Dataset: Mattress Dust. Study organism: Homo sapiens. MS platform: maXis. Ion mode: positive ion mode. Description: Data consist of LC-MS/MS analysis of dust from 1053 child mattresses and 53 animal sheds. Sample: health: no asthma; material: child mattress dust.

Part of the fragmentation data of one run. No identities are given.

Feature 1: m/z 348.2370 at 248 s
97.099:6 125.097:10 215.127:100 216.131:15

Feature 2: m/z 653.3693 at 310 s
653.369:100

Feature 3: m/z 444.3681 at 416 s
95.086:5 99.044:12 109.101:7 133.100:5 245.225:11 263.237:12 307.263:100 308.265:21 325.273:20 326.277:4 444.368:49

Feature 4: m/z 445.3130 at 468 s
142.940:6 365.145:3 402.158:3 443.203:24 445.312:100

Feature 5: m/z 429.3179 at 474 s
307.263:15 308.267:10 308.292:24 309.296:5 427.363:3 429.318:100

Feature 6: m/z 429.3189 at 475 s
307.262:20 308.268:20 309.272:4 426.358:4 427.362:4 429.318:100

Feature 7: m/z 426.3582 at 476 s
95.085:5 109.101:6 307.262:100 308.267:24 426.358:20

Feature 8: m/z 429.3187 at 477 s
95.086:2 307.263:17 308.266:15 309.267:3 309.289:4 426.354:2 427.363:4 429.317:100

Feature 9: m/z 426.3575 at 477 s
95.086:6 109.101:6 307.262:100 308.266:21 322.313:4 426.357:13

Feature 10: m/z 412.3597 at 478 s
124.076:14 125.059:18 142.085:5 152.070:27 153.054:100 154.057:9 155.057:4 169.096:6 170.080:65 171.085:11 187.108:10 282.203:9 299.232:7 351.143:4 369.171:5

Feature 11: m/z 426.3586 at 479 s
307.262:67 308.267:13 322.309:100 323.312:36 324.315:6 426.357:12

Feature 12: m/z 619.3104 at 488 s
499.359:6 500.372:2 539.369:3 619.310:100
